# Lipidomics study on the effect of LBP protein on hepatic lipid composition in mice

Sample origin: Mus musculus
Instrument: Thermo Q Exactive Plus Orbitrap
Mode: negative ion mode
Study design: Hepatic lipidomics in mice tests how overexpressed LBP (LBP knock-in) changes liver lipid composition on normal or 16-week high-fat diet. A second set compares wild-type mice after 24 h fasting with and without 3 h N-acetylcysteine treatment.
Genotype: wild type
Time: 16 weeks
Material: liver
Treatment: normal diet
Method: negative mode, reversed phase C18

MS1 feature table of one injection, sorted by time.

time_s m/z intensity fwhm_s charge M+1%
313 520.8478 6.4e4 14 - -
313 666.7758 3.4e4 42 - -
314 923.5011 1.9e5 12 1 49
314 514.8153 3.8e4 44 - -
314 945.4828 3.6e4 17 - -
314 216.0174 3.3e4 32 - -
314 327.2519 3.2e4 229 - -
315 253.1427 4.1e4 83 - -
315 203.0907 3.7e4 156 - -
315 748.8033 3.2e4 12 - -
317 762.5301 5.9e4 7 1 47
317 414.8867 5.3e4 78 - -
317 486.3489 3.5e4 68 - -
318 526.8650 3.4e4 24 - -
319 341.3036 8.1e4 8 - -
319 215.0237 3.8e4 8 - -
320 558.9163 4.8e4 102 - -
320 328.0563 3.2e4 55 - -
322 494.3584 5.6e4 5 - -
322 232.9129 5.2e4 190 - -
322 331.1741 3.5e4 30 - -
323 706.8160 3.5e4 16 - -
325 582.8056 3.6e4 19 - -
325 311.9324 3.3e4 160 - -
326 214.9923 4.7e4 32 - -
327 469.0182 5.8e4 62 - -
327 229.1790 3.3e4 58 - -
329 404.1019 4.5e4 49 - -
329 215.0636 4.2e4 51 - -
330 570.4455 1.4e5 8 1 29
330 543.4262 1.3e5 8 1 45
330 305.9156 3.6e4 30 - -
331 560.8825 4.6e4 51 - -
331 470.8690 3.6e4 21 - -
333 330.9190 5.1e4 24 - -
333 724.8048 4.2e4 19 - -
333 393.8910 4.2e4 30 - -
333 446.8286 4.1e4 164 - -
333 512.8749 3.5e4 39 - -
333 507.8729 3.3e4 40 - -
